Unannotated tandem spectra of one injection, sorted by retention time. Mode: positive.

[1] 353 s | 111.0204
<peaks>
#1 77.999;283
#2 78.997;102
#3 79.997;213
#4 80.941;40
#5 82.996;315
#6 83.998;90
#7 84.944;78
#8 84.998;80
#9 87.003;287
#10 88.004;999
#11 89.002;70
#12 96.010;66
#13 97.009;273
#14 98.004;227
#15 101.008;82
</peaks>

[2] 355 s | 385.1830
<peaks>
#1 97.065;84
#2 123.036;115
#3 137.057;149
#4 139.076;82
#5 149.045;144
#6 151.026;210
#7 157.031;77
#8 157.056;75
#9 191.002;475
#10 206.919;82
#11 207.034;999
#12 209.014;290
#13 209.074;77
#14 215.054;79
#15 223.064;508
#16 225.043;897
#17 240.976;99
#18 267.001;84
#19 281.055;118
#20 299.063;325
#21 345.268;100
#22 385.179;144
</peaks>

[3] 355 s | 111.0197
<peaks>
#1 77.999;207
#2 82.996;104
#3 84.000;71
#4 87.004;999
#5 88.005;430
#6 89.002;109
#7 90.946;89
#8 96.012;78
#9 97.010;374
#10 98.000;187
#11 99.012;106
#12 101.949;83
#13 106.015;202
</peaks>

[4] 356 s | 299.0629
<peaks>
#1 147.120;106
#2 178.963;128
#3 191.003;96
#4 205.015;105
#5 207.037;121
#6 225.044;98
#7 248.987;149
#8 250.968;273
#9 252.964;92
#10 265.023;252
#11 266.999;509
#12 267.998;231
#13 268.979;421
#14 269.976;92
#15 278.974;105
#16 281.052;390
#17 282.048;142
#18 283.034;196
#19 285.010;992
#20 286.013;233
#21 287.010;120
#22 299.062;999
</peaks>

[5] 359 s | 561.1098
<peaks>
#1 86.098;33
#2 111.081;41
#3 116.072;43
#4 123.048;40
#5 123.081;40
#6 124.988;39
#7 137.061;62
#8 164.075;38
#9 181.085;49
#10 193.087;37
#11 239.127;48
#12 255.094;33
#13 275.034;49
#14 276.188;43
#15 279.122;78
#16 283.299;44
#17 339.002;43
#18 356.198;33
#19 371.166;33
#20 485.128;34
#21 507.021;38
#22 561.110;999
</peaks>

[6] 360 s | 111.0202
<peaks>
#1 77.999;166
#2 78.999;185
#3 83.998;112
#4 87.005;498
#5 88.004;999
#6 88.025;143
#7 97.010;613
#8 98.002;343
#9 106.012;116
</peaks>

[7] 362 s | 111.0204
<peaks>
#1 78.003;185
#2 82.997;190
#3 87.004;524
#4 88.005;999
#5 89.002;303
#6 96.010;289
#7 97.010;113
#8 98.001;398
#9 99.009;118
#10 101.004;104
#11 106.010;158
#12 109.019;185
</peaks>

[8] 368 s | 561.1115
<peaks>
#1 83.088;37
#2 109.104;35
#3 116.075;50
#4 131.070;41
#5 152.079;35
#6 170.093;44
#7 179.072;43
#8 190.119;46
#9 193.084;44
#10 197.079;37
#11 202.097;36
#12 223.094;34
#13 279.167;41
#14 307.158;41
#15 310.967;39
#16 317.041;41
#17 343.169;61
#18 501.355;40
#19 515.363;38
#20 559.105;63
#21 559.312;50
#22 561.111;999
</peaks>

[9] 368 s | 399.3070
<peaks>
#1 87.959;47
#2 97.064;100
#3 98.980;47
#4 99.046;43
#5 113.063;42
#6 114.097;49
#7 121.063;43
#8 123.080;57
#9 135.001;47
#10 149.108;48
#11 163.077;58
#12 164.085;84
#13 165.090;43
#14 181.088;80
#15 193.086;64
#16 269.141;53
#17 271.113;51
#18 291.095;52
#19 311.147;49
#20 353.267;44
#21 397.257;61
#22 399.308;999
</peaks>

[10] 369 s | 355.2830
<peaks>
#1 89.040;62
#2 97.066;64
#3 111.117;89
#4 125.019;71
#5 127.093;82
#6 139.071;62
#7 142.092;84
#8 164.103;75
#9 170.112;76
#10 175.022;62
#11 181.084;64
#12 193.088;66
#13 195.139;64
#14 209.077;130
#15 211.092;62
#16 222.111;60
#17 257.076;75
#18 296.998;68
#19 314.304;80
#20 331.300;105
#21 353.167;69
#22 355.285;999
</peaks>

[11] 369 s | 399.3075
<peaks>
#1 95.047;130
#2 101.075;67
#3 123.007;53
#4 123.045;53
#5 167.064;60
#6 169.089;48
#7 175.033;48
#8 193.123;51
#9 197.078;65
#10 207.100;47
#11 243.067;47
#12 265.064;47
#13 267.123;152
#14 283.127;57
#15 295.168;47
#16 325.124;63
#17 345.324;70
#18 353.034;71
#19 381.304;48
#20 397.196;92
#21 397.239;68
#22 399.310;999
</peaks>

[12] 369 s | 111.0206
<peaks>
#1 77.998;456
#2 79.000;688
#3 80.999;185
#4 82.997;118
#5 83.048;145
#6 84.000;433
#7 87.005;704
#8 88.003;555
#9 88.031;193
#10 89.002;307
#11 97.009;999
#12 97.030;169
#13 98.000;212
#14 99.025;173
#15 100.958;150
#16 101.012;138
#17 106.015;417
#18 106.935;59
#19 109.015;397
</peaks>

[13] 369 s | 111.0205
<peaks>
#1 77.999;92
#2 78.999;113
#3 79.996;236
#4 83.917;95
#5 87.008;233
#6 88.004;999
#7 97.009;273
#8 98.007;218
#9 99.010;196
#10 100.012;104
#11 100.942;132
#12 101.009;132
#13 106.014;123
</peaks>

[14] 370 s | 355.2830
<peaks>
#1 75.027;141
#2 76.029;114
#3 80.950;105
#4 111.081;174
#5 117.074;126
#6 123.084;156
#7 135.087;114
#8 137.095;120
#9 153.023;108
#10 177.018;102
#11 195.027;114
#12 195.102;117
#13 239.140;102
#14 253.106;117
#15 277.133;105
#16 279.115;105
#17 282.114;126
#18 295.160;258
#19 313.290;183
#20 353.189;162
#21 353.337;108
#22 355.285;999
</peaks>

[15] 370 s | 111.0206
<peaks>
#1 77.998;168
#2 83.997;388
#3 87.004;345
#4 88.004;999
#5 88.024;635
#6 89.001;215
#7 90.001;201
#8 92.004;187
#9 97.009;896
#10 97.998;299
#11 99.011;177
</peaks>

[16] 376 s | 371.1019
<peaks>
#1 91.057;212
#2 149.045;76
#3 151.024;66
#4 178.966;116
#5 191.002;97
#6 248.987;138
#7 250.970;164
#8 265.018;88
#9 267.000;539
#10 268.001;165
#11 268.980;258
#12 269.981;66
#13 281.053;147
#14 283.033;58
#15 285.011;886
#16 286.011;192
#17 287.009;83
#18 299.061;131
#19 303.027;58
#20 355.070;999
#21 356.071;359
#22 357.071;178
</peaks>

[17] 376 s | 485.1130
<peaks>
#1 191.000;6
#2 192.998;6
#3 207.033;14
#4 209.030;10
#5 223.065;14
#6 224.066;5
#7 225.046;16
#8 225.060;16
#9 226.045;7
#10 227.040;16
#11 251.043;28
#12 252.039;14
#13 281.051;7
#14 283.049;8
#15 299.064;8
#16 300.068;6
#17 301.059;13
#18 485.114;999
</peaks>

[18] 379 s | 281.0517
<peaks>
#1 111.079;529
#2 115.083;390
#3 135.087;310
#4 162.970;470
#5 177.133;500
#6 179.178;320
#7 191.000;999
#8 193.053;320
#9 193.084;310
#10 204.010;300
#11 205.205;410
#12 209.014;460
#13 215.936;410
#14 218.085;330
#15 247.175;340
#16 248.991;480
#17 260.041;809
#18 265.014;869
#19 266.020;909
#20 267.002;949
#21 279.134;689
#22 281.051;929
</peaks>

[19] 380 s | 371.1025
<peaks>
#1 91.056;408
#2 92.059;144
#3 93.053;227
#4 105.071;162
#5 119.087;133
#6 121.062;220
#7 123.042;501
#8 123.116;170
#9 149.043;166
#10 179.078;206
#11 188.977;213
#12 203.027;173
#13 223.091;144
#14 250.960;195
#15 268.980;224
#16 281.051;155
#17 285.011;999
#18 299.057;170
#19 300.060;162
#20 355.068;764
#21 369.158;292
#22 369.197;256
</peaks>

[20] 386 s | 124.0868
<peaks>
#1 79.050;39
#2 82.071;91
#3 84.044;94
#4 109.945;134
#5 111.945;85
#6 115.961;73
#7 122.069;128
#8 124.089;999
</peaks>

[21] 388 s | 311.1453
<peaks>
#1 97.100;105
#2 107.062;107
#3 123.043;207
#4 137.057;146
#5 151.150;97
#6 181.085;144
#7 190.998;248
#8 202.983;141
#9 207.034;133
#10 209.078;194
#11 225.043;486
#12 239.157;128
#13 245.092;97
#14 248.989;322
#15 267.002;272
#16 268.006;212
#17 280.118;118
#18 281.053;395
#19 283.031;194
#20 292.099;97
#21 299.061;999
#22 300.057;199
</peaks>

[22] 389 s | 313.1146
<peaks>
#1 113.060;145
#2 137.060;173
#3 181.090;129
#4 191.004;388
#5 207.034;452
#6 209.013;338
#7 223.065;322
#8 225.043;999
#9 226.046;157
#10 227.017;125
#11 249.003;150
#12 265.025;229
#13 266.999;601
#14 281.053;368
#15 282.056;195
#16 283.025;472
#17 283.054;170
#18 299.064;972
#19 300.065;225
#20 301.061;129
#21 311.156;127
#22 311.190;125
</peaks>

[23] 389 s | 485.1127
<peaks>
#1 83.087;75
#2 103.965;80
#3 123.083;90
#4 128.064;86
#5 135.079;86
#6 149.106;77
#7 157.020;110
#8 165.059;80
#9 169.019;92
#10 178.097;90
#11 181.083;86
#12 196.086;73
#13 209.086;103
#14 212.148;90
#15 221.017;80
#16 223.064;80
#17 237.102;80
#18 255.995;75
#19 297.114;84
#20 339.112;95
#21 411.163;75
#22 485.108;999
</peaks>

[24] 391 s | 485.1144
<peaks>
#1 97.063;142
#2 105.071;54
#3 107.088;55
#4 147.010;57
#5 180.110;54
#6 207.037;58
#7 214.083;52
#8 221.118;58
#9 223.088;52
#10 225.038;77
#11 225.063;52
#12 233.114;105
#13 237.128;52
#14 239.136;90
#15 285.158;54
#16 287.014;52
#17 293.136;69
#18 299.077;63
#19 301.061;75
#20 357.132;61
#21 443.337;59
#22 485.115;999
</peaks>

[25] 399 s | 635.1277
<peaks>
#1 101.059;204
#2 114.055;78
#3 123.041;165
#4 149.073;85
#5 197.074;91
#6 207.033;119
#7 228.969;83
#8 235.110;78
#9 249.112;83
#10 255.129;83
#11 264.043;85
#12 283.120;76
#13 329.128;102
#14 383.171;91
#15 389.159;85
#16 405.273;78
#17 433.237;76
#18 572.206;83
#19 632.403;81
#20 632.580;76
#21 633.434;153
#22 635.136;999
</peaks>

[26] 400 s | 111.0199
<peaks>
#1 77.999;139
#2 79.000;177
#3 82.999;61
#4 83.995;132
#5 87.006;210
#6 87.913;58
#7 88.005;999
#8 89.003;217
#9 92.988;60
#10 96.011;101
#11 96.909;47
#12 97.010;410
#13 98.006;46
#14 98.996;84
#15 106.014;341
#16 107.014;159
</peaks>

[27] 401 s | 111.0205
<peaks>
#1 77.998;142
#2 78.998;226
#3 79.017;77
#4 79.994;50
#5 82.996;105
#6 83.997;220
#7 84.993;48
#8 87.012;53
#9 87.976;41
#10 88.004;999
#11 89.002;162
#12 91.007;77
#13 93.003;61
#14 93.066;45
#15 97.010;694
#16 98.007;315
#17 99.011;42
#18 100.012;149
#19 100.955;44
#20 106.016;316
#21 107.007;57
#22 109.019;183
</peaks>

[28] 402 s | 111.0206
<peaks>
#1 77.996;111
#2 78.998;672
#3 83.994;55
#4 84.998;78
#5 87.002;53
#6 88.005;656
#7 89.003;98
#8 90.000;58
#9 91.008;76
#10 93.002;45
#11 93.070;51
#12 96.011;55
#13 97.010;999
#14 98.003;494
#15 98.995;73
#16 99.016;55
#17 100.013;178
#18 101.013;55
#19 105.949;67
#20 106.013;206
#21 107.012;47
#22 109.019;67
</peaks>

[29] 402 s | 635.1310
<peaks>
#1 95.051;62
#2 95.083;49
#3 101.058;55
#4 111.079;52
#5 123.013;66
#6 123.038;70
#7 123.084;49
#8 137.097;71
#9 141.051;47
#10 172.000;69
#11 191.112;56
#12 195.101;47
#13 205.041;57
#14 249.141;64
#15 285.149;55
#16 329.162;104
#17 343.110;60
#18 345.163;66
#19 385.179;61
#20 437.145;52
#21 454.173;55
#22 635.131;999
</peaks>

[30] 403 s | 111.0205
<peaks>
#1 78.999;266
#2 87.005;148
#3 88.004;999
#4 89.002;94
#5 93.004;47
#6 97.009;310
#7 98.004;166
#8 98.961;45
#9 100.012;124
#10 106.017;98
</peaks>

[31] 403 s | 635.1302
<peaks>
#1 107.963;49
#2 121.101;43
#3 123.043;73
#4 135.077;46
#5 139.009;95
#6 150.986;47
#7 153.032;53
#8 161.136;47
#9 165.056;46
#10 169.051;40
#11 179.068;52
#12 181.086;52
#13 181.158;47
#14 191.109;45
#15 193.086;46
#16 197.076;49
#17 330.160;53
#18 369.182;53
#19 383.207;49
#20 531.385;59
#21 633.328;76
#22 635.131;999
</peaks>

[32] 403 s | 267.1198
<peaks>
#1 107.082;123
#2 107.966;104
#3 121.104;136
#4 123.077;218
#5 125.105;164
#6 136.071;286
#7 161.022;145
#8 162.121;177
#9 165.093;127
#10 179.071;109
#11 181.068;145
#12 192.037;145
#13 194.100;173
#14 203.012;236
#15 203.155;127
#16 207.099;254
#17 209.028;114
#18 209.080;245
#19 222.079;173
#20 265.070;145
#21 265.109;109
#22 267.120;999
</peaks>

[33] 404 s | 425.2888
<peaks>
#1 121.108;98
#2 123.046;179
#3 123.089;98
#4 125.023;93
#5 139.078;184
#6 140.078;108
#7 156.979;101
#8 175.113;103
#9 177.127;98
#10 181.088;174
#11 192.071;88
#12 193.087;96
#13 195.097;187
#14 202.055;133
#15 209.084;96
#16 224.099;93
#17 255.120;140
#18 267.100;108
#19 309.126;108
#20 345.132;106
#21 423.241;236
#22 425.290;999
</peaks>

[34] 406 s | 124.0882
<peaks>
#1 101.947;87
#2 102.947;74
#3 107.046;113
#4 115.962;227
#5 124.088;999
</peaks>

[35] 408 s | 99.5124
<peaks>
#1 78.998;407
#2 83.085;310
#3 88.006;999
#4 89.003;199
#5 94.941;102
#6 94.991;162
#7 97.010;213
#8 98.002;393
</peaks>

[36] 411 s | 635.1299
<peaks>
#1 96.053;45
#2 109.065;45
#3 122.146;42
#4 123.040;43
#5 140.083;52
#6 167.832;45
#7 206.994;51
#8 209.083;78
#9 221.113;76
#10 251.123;115
#11 253.103;76
#12 295.156;43
#13 305.170;55
#14 327.136;42
#15 329.158;112
#16 360.175;68
#17 384.136;52
#18 433.086;50
#19 589.009;44
#20 633.342;56
#21 633.421;77
#22 635.130;999
</peaks>

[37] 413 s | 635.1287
<peaks>
#1 97.061;95
#2 99.084;82
#3 109.101;122
#4 123.042;148
#5 181.083;91
#6 195.141;89
#7 234.903;84
#8 235.128;84
#9 255.127;139
#10 259.162;84
#11 263.197;86
#12 320.237;82
#13 343.163;95
#14 353.147;107
#15 354.335;120
#16 371.161;91
#17 451.242;80
#18 481.219;80
#19 557.265;93
#20 558.335;89
#21 633.372;105
#22 635.134;999
</peaks>

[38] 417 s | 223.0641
<peaks>
#1 82.093;115
#2 118.918;136
#3 119.996;73
#4 130.938;100
#5 132.990;106
#6 139.917;100
#7 148.953;73
#8 159.942;103
#9 164.114;106
#10 169.032;70
#11 169.951;88
#12 180.028;133
#13 182.962;188
#14 191.003;433
#15 191.999;73
#16 207.034;999
#17 207.113;106
#18 208.033;118
#19 209.010;339
#20 210.009;79
#21 215.992;118
#22 223.067;451
</peaks>

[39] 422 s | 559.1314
<peaks>
#1 207.032;16
#2 208.034;14
#3 209.033;10
#4 211.007;9
#5 223.061;25
#6 224.069;10
#7 225.056;31
#8 227.036;10
#9 250.985;8
#10 265.020;10
#11 268.997;8
#12 283.051;8
#13 299.056;8
#14 299.080;7
#15 301.063;28
#16 355.072;14
#17 357.072;22
#18 358.068;14
#19 372.098;10
#20 373.102;18
#21 374.106;14
#22 559.132;999
</peaks>

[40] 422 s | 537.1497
<peaks>
#1 149.044;100
#2 191.002;243
#3 207.032;485
#4 209.011;136
#5 223.064;674
#6 225.043;517
#7 226.044;96
#8 248.988;147
#9 250.968;127
#10 265.021;142
#11 267.000;500
#12 281.051;286
#13 285.009;318
#14 286.010;109
#15 299.062;410
#16 300.065;136
#17 355.070;999
#18 356.071;394
#19 357.068;205
#20 371.104;554
#21 372.103;155
#22 373.097;121
</peaks>

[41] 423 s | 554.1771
<peaks>
#1 149.045;148
#2 191.002;313
#3 207.034;891
#4 208.033;181
#5 209.011;241
#6 223.065;999
#7 224.064;160
#8 225.044;901
#9 226.043;130
#10 248.990;123
#11 265.020;129
#12 266.997;326
#13 281.053;379
#14 285.011;381
#15 297.083;259
#16 299.064;522
#17 300.064;125
#18 355.070;936
#19 356.072;309
#20 357.073;173
#21 371.101;847
#22 372.102;248
</peaks>

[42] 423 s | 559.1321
<peaks>
#1 191.002;8
#2 207.033;26
#3 208.034;8
#4 209.032;14
#5 223.063;22
#6 224.066;7
#7 225.052;16
#8 226.043;10
#9 227.042;12
#10 267.002;8
#11 268.996;9
#12 283.048;13
#13 285.019;7
#14 287.009;9
#15 299.067;10
#16 301.061;8
#17 357.067;31
#18 358.071;7
#19 371.103;8
#20 372.104;9
#21 373.100;21
#22 559.133;999
</peaks>

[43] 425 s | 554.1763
<peaks>
#1 191.001;223
#2 207.033;774
#3 208.034;131
#4 209.015;165
#5 223.065;753
#6 224.066;138
#7 225.044;742
#8 226.045;143
#9 248.990;142
#10 265.021;140
#11 266.999;367
#12 268.982;102
#13 281.053;402
#14 285.011;227
#15 297.080;152
#16 299.061;376
#17 355.069;999
#18 356.069;291
#19 371.102;852
#20 372.106;218
#21 373.100;133
#22 429.092;92
</peaks>

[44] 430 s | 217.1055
<peaks>
#1 95.025;107
#2 135.079;82
#3 147.083;107
#4 158.082;104
#5 217.104;999
</peaks>

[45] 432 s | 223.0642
<peaks>
#1 83.038;99
#2 104.986;128
#3 118.997;86
#4 121.089;86
#5 133.012;170
#6 151.023;112
#7 165.948;110
#8 167.078;102
#9 178.103;91
#10 180.981;99
#11 181.975;102
#12 182.960;198
#13 191.003;558
#14 197.112;89
#15 200.973;321
#16 205.086;91
#17 207.034;999
#18 207.113;128
#19 208.031;128
#20 209.012;417
#21 210.009;196
#22 223.065;717
</peaks>

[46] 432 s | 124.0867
<peaks>
#1 79.053;105
#2 83.937;58
#3 84.946;32
#4 98.960;61
#5 114.944;87
#6 116.970;243
#7 124.085;999
</peaks>

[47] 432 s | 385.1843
<peaks>
#1 80.025;394
#2 109.100;418
#3 113.064;290
#4 116.111;217
#5 121.061;335
#6 123.043;463
#7 137.059;645
#8 169.084;290
#9 177.085;221
#10 185.042;226
#11 191.000;359
#12 197.081;246
#13 207.033;999
#14 209.075;266
#15 255.124;217
#16 257.097;261
#17 265.024;300
#18 265.200;305
#19 338.337;350
#20 355.092;212
#21 383.210;468
#22 385.182;773
</peaks>

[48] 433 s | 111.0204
<peaks>
#1 78.998;223
#2 79.997;161
#3 83.997;161
#4 84.994;61
#5 88.004;890
#6 89.002;376
#7 91.001;43
#8 93.000;78
#9 96.008;57
#10 97.009;999
#11 98.003;260
#12 100.013;82
#13 106.015;212
#14 107.015;43
#15 109.022;66
</peaks>

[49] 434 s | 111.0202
<peaks>
#1 79.000;148
#2 79.995;45
#3 83.997;108
#4 88.004;999
#5 89.002;128
#6 91.008;49
#7 93.002;124
#8 97.009;751
#9 98.003;193
#10 100.014;87
#11 101.011;53
#12 106.015;267
#13 107.013;63
#14 109.021;130
</peaks>

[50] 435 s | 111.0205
<peaks>
#1 78.999;403
#2 79.996;107
#3 83.996;88
#4 88.005;942
#5 89.002;177
#6 93.002;134
#7 97.010;999
#8 98.005;331
#9 98.960;55
#10 98.996;129
#11 100.013;172
#12 101.012;60
#13 106.014;172
#14 109.019;95
</peaks>

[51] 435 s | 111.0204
<peaks>
#1 78.999;462
#2 83.997;245
#3 85.994;40
#4 87.007;87
#5 88.004;697
#6 89.001;326
#7 91.007;68
#8 92.005;44
#9 97.009;999
#10 98.002;231
#11 98.962;46
#12 98.997;80
#13 100.012;100
#14 106.015;353
</peaks>

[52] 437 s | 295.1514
<peaks>
#1 84.944;158
#2 121.084;205
#3 137.055;293
#4 139.072;218
#5 145.925;177
#6 162.970;153
#7 163.040;144
#8 171.100;153
#9 179.065;177
#10 191.012;214
#11 193.157;153
#12 207.098;153
#13 208.016;232
#14 209.088;172
#15 221.117;553
#16 231.872;153
#17 237.107;520
#18 265.030;358
#19 281.049;149
#20 282.055;237
#21 293.138;228
#22 295.149;999
</peaks>

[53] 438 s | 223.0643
<peaks>
#1 93.060;93
#2 111.014;110
#3 123.043;113
#4 133.007;81
#5 136.121;130
#6 137.013;125
#7 138.095;96
#8 160.955;84
#9 164.990;96
#10 177.088;122
#11 178.091;96
#12 185.885;84
#13 187.974;98
#14 189.018;110
#15 191.001;263
#16 200.976;110
#17 206.986;101
#18 207.034;683
#19 208.041;142
#20 209.013;394
#21 210.039;87
#22 223.067;999
</peaks>

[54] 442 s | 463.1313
<peaks>
#1 137.053;144
#2 141.056;83
#3 149.051;218
#4 178.999;113
#5 190.999;255
#6 192.003;159
#7 207.032;516
#8 209.015;157
#9 223.064;999
#10 225.047;442
#11 226.042;157
#12 227.045;131
#13 265.023;141
#14 266.999;94
#15 281.051;239
#16 299.061;522
#17 300.057;233
#18 301.055;111
#19 355.070;94
#20 356.070;85
#21 376.307;96
#22 461.357;105
</peaks>

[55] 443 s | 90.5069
<peaks>
#1 78.999;266
#2 79.995;45
#3 87.980;127
#4 88.004;999
#5 89.002;168
</peaks>

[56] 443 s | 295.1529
<peaks>
#1 123.044;620
#2 125.096;338
#3 141.095;387
#4 165.089;330
#5 167.866;395
#6 169.096;306
#7 176.983;338
#8 191.003;346
#9 205.027;419
#10 206.156;362
#11 207.036;677
#12 208.031;427
#13 225.040;346
#14 235.133;306
#15 254.289;322
#16 265.018;451
#17 279.131;314
#18 281.056;910
#19 283.032;467
#20 293.141;741
#21 293.177;443
#22 295.151;999
</peaks>

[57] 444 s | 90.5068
<peaks>
#1 78.999;372
#2 79.997;142
#3 87.006;303
#4 88.003;999
#5 89.002;287
</peaks>

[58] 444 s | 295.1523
<peaks>
#1 100.077;210
#2 123.038;268
#3 123.083;141
#4 125.063;130
#5 138.132;148
#6 161.135;156
#7 163.080;188
#8 177.091;297
#9 179.067;224
#10 181.083;405
#11 191.000;304
#12 192.002;170
#13 207.102;148
#14 235.136;228
#15 237.110;340
#16 248.854;152
#17 248.993;409
#18 254.961;217
#19 283.032;148
#20 293.131;449
#21 293.181;145
#22 295.154;999
</peaks>

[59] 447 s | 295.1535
<peaks>
#1 90.032;224
#2 110.073;279
#3 136.066;224
#4 137.065;224
#5 149.140;212
#6 160.119;242
#7 179.071;230
#8 179.106;236
#9 184.984;200
#10 198.006;200
#11 205.018;212
#12 207.038;279
#13 209.015;206
#14 210.991;218
#15 219.147;236
#16 237.107;254
#17 265.021;823
#18 280.854;291
#19 281.052;206
#20 293.134;375
#21 293.178;478
#22 295.151;999
</peaks>

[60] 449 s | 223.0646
<peaks>
#1 76.024;111
#2 115.951;99
#3 133.011;114
#4 139.964;111
#5 143.981;99
#6 151.020;108
#7 153.957;250
#8 155.978;135
#9 156.095;114
#10 164.177;120
#11 165.083;117
#12 177.952;102
#13 182.963;150
#14 189.025;165
#15 191.001;238
#16 192.003;175
#17 198.943;108
#18 200.969;144
#19 201.037;108
#20 207.032;999
#21 207.983;102
#22 223.063;563
</peaks>

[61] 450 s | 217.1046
<peaks>
#1 90.978;59
#2 121.107;37
#3 143.031;76
#4 143.971;56
#5 174.101;68
#6 174.898;64
#7 174.954;127
#8 198.155;68
#9 217.106;999
</peaks>

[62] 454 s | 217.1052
<peaks>
#1 95.084;62
#2 123.076;111
#3 133.929;144
#4 135.929;64
#5 143.041;83
#6 149.091;59
#7 156.888;104
#8 157.013;66
#9 176.061;80
#10 181.117;66
#11 186.973;40
#12 190.000;71
#13 217.105;999
</peaks>

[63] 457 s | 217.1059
<peaks>
#1 111.045;86
#2 133.928;83
#3 147.116;139
#4 151.940;106
#5 217.106;999
</peaks>

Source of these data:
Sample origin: Eggerthella lenta
MS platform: maXis
Preparation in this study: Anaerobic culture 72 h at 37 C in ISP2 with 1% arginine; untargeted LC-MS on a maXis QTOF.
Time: 72 h
Medium: ISP2 with 1% arginine
Strain: 16A
Method: maXis
Setting: anaerobic, 37 C
Dataset: UCSF E lenta cultures of 30 isolates
